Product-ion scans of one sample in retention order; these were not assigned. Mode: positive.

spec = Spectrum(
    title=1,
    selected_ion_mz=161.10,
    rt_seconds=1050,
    mz=[77.0390,79.0529,84.9569,91.0534,119.0872,131.0532,133.0672,146.0826],
    intensity=[16,16,8,100,29,41,62,76]
)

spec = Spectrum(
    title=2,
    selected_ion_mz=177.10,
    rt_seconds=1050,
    mz=[57.9343,91.0518,94.8998,100.9575,115.0554,117.0698,135.9277,149.0232],
    intensity=[5,6,67,22,22,11,100,43]
)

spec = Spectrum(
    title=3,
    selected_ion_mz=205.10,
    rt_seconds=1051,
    mz=[55.9389,117.9581,123.0786,149.0261,159.0774],
    intensity=[7,39,100,72,23]
)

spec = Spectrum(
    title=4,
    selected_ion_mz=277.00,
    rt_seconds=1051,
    mz=[135.9255,149.1241],
    intensity=[36,100]
)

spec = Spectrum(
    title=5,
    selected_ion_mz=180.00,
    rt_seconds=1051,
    mz=[105.0705,108.0803],
    intensity=[59,100]
)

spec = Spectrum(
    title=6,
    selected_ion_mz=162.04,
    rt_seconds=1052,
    mz=[70.0657,72.0463,73.0282,116.0595,116.0685,116.0868,131.0772,146.0955],
    intensity=[10,23,100,7,44,7,12,22]
)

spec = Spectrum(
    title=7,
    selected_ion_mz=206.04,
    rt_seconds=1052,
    mz=[73.0295,80.0577],
    intensity=[100,30]
)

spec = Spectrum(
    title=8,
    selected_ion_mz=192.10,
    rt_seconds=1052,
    mz=[56.9640,119.0453],
    intensity=[100,72]
)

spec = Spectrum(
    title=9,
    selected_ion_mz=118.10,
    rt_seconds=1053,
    mz=[55.0525,55.9342,57.9333,58.0656,59.0741,59.9314,61.9275,71.9307,72.9405,76.9292,76.9375,89.9395],
    intensity=[3,4,2,100,32,8,9,7,10,13,3,8]
)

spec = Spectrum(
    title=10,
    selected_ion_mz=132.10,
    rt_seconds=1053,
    mz=[61.9259,62.9288,63.9259,71.9324,90.9043,102.9548,103.9560],
    intensity=[2,100,5,5,16,12,47]
)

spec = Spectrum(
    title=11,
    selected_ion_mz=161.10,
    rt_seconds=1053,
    mz=[77.0366,91.0573,119.0894,131.0847,133.0627,145.0736,146.0851,161.1003],
    intensity=[12,26,34,24,83,17,58,100]
)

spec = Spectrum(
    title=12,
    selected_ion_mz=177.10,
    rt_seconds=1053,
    mz=[57.9344,65.0401,91.0567,93.0344,94.8992,98.9571,107.0884,115.0550,119.0522,135.9251,149.0219,149.0319,159.1121],
    intensity=[38,8,19,6,93,19,10,3,7,100,60,12,4]
)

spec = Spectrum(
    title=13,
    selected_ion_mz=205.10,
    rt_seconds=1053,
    mz=[79.0549,123.0822,149.0182,177.1232],
    intensity=[31,100,93,18]
)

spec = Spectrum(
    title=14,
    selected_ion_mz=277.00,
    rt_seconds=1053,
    mz=[57.0668,129.8818,147.1056,159.0872,235.1664],
    intensity=[37,56,79,62,100]
)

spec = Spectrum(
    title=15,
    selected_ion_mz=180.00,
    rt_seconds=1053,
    mz=[73.0229,134.0654],
    intensity=[98,100]
)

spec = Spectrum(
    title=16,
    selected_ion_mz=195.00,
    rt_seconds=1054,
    mz=[51.0215,55.0546,65.0418,77.0381,91.0538,93.0366,93.0685,95.0483,120.0577,121.0271,121.0682,136.0495,139.0409,149.0593,163.0750,167.0699,167.0966],
    intensity=[4,4,3,54,11,11,7,90,2,64,17,11,4,36,19,100,5]
)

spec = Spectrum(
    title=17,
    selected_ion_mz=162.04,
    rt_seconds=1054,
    mz=[57.9351,58.9448,70.0664,73.0278,98.9584,115.9636,116.0694,131.0730,143.9731,146.0937],
    intensity=[4,4,21,100,10,17,32,9,2,12]
)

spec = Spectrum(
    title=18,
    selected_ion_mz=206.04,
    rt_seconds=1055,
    mz=[188.1276],
    intensity=[100]
)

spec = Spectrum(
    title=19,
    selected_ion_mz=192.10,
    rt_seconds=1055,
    mz=[192.1830],
    intensity=[100]
)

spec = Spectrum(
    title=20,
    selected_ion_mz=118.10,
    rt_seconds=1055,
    mz=[55.9336,56.0471,57.9385,58.0648,59.0739,59.9289,61.9277,71.9291,72.9361,76.9324,76.9448,89.9420,98.9605],
    intensity=[5,4,5,100,21,14,11,4,16,12,4,3,4]
)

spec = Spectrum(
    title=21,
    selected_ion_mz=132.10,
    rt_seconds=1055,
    mz=[55.9341,61.9268,62.9288,63.9309,72.9336,90.9063,102.9557,103.9554],
    intensity=[6,14,100,3,16,27,15,23]
)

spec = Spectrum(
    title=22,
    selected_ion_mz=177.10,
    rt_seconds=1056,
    mz=[55.9345,57.9337,59.9300,91.0558,94.8991,96.9572,100.9553,107.0832,135.9247,149.0229],
    intensity=[13,7,19,6,75,3,12,6,100,66]
)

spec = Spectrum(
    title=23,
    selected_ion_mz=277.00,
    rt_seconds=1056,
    mz=[93.0697,135.9218,157.0560,217.8604],
    intensity=[32,58,41,100]
)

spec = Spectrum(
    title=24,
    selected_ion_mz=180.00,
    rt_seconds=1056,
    mz=[180.0981],
    intensity=[100]
)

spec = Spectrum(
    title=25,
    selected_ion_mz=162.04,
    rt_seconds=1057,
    mz=[70.0660,72.0471,73.0277,116.0691,144.0639,146.0931,147.1023],
    intensity=[15,6,100,69,11,16,11]
)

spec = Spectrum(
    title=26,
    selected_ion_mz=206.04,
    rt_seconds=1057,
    mz=[73.0248,120.9698,160.0948],
    intensity=[100,52,89]
)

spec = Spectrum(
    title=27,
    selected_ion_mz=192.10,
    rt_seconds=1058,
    mz=[105.9512,132.9060,149.1208,174.0913],
    intensity=[100,12,50,54]
)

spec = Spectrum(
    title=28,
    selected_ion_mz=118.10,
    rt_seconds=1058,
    mz=[56.0489,58.0641,59.0722,59.9287,61.9305,71.9301,72.9345,76.9332,89.9381],
    intensity=[4,100,31,17,10,19,16,20,4]
)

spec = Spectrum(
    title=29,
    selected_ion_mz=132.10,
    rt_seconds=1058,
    mz=[61.9279,62.9291,87.9533,90.8986,103.9545],
    intensity=[12,100,10,8,28]
)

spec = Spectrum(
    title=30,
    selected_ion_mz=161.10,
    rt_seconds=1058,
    mz=[57.9355,91.0529,98.9579,104.0552,105.0722,119.0862,124.9555,128.0633,133.0621,145.0746,146.0842,161.1032],
    intensity=[44,31,6,12,42,32,7,26,57,21,63,100]
)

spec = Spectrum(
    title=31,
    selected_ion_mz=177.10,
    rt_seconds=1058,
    mz=[59.9297,65.0388,91.0506,93.0665,94.8983,94.9772,98.9572,100.9559,121.0283,121.0964,121.1044,135.9260,135.9476,149.0235,159.1167],
    intensity=[10,3,24,6,53,2,8,5,19,12,14,100,5,69,19]
)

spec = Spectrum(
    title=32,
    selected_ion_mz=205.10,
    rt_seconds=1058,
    mz=[77.0354,93.0727,123.0817,143.0905,149.0240,162.0691],
    intensity=[12,33,100,25,30,26]
)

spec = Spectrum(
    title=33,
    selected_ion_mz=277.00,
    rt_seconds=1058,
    mz=[133.0908,152.0646,235.1650],
    intensity=[100,80,100]
)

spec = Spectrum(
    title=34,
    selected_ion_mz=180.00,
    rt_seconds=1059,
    mz=[78.0397,91.0520,108.0822],
    intensity=[68,92,100]
)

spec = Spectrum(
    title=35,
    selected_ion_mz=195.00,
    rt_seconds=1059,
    mz=[51.0255,65.0394,77.0378,77.0419,81.0700,93.0301,95.0486,121.0273,121.0660,123.0799,136.0463,149.0557,149.0656,149.1285,163.0736,167.0665],
    intensity=[4,16,38,11,3,13,100,68,4,8,9,19,9,2,17,89]
)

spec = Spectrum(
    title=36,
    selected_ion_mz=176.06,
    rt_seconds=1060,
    mz=[160.1129],
    intensity=[100]
)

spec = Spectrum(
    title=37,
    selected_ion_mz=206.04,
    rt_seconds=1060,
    mz=[73.0278,130.9958,146.0997,150.0537],
    intensity=[100,89,31,96]
)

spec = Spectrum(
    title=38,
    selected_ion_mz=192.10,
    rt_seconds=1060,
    mz=[105.0726,105.9513,119.9541],
    intensity=[100,50,27]
)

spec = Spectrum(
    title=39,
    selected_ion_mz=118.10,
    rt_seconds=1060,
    mz=[55.9333,57.9356,58.0655,59.0734,59.9301,61.9271,71.9269,72.9358,76.9324,100.9548],
    intensity=[5,2,100,28,11,8,4,19,13,6]
)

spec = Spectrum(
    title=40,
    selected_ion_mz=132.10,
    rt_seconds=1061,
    mz=[55.9320,61.9259,62.9283,90.9015,103.9520,113.9538],
    intensity=[3,11,100,19,35,6]
)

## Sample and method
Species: Mus musculus
Instrument: ABI Sciex 5600 TripleTOF
Study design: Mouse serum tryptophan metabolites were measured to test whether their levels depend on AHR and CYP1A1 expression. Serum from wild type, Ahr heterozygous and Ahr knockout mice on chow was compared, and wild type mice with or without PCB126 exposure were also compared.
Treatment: none (chow diet)
Genotype: Ahr heterozygous (Ahr+/-)
Material: serum
This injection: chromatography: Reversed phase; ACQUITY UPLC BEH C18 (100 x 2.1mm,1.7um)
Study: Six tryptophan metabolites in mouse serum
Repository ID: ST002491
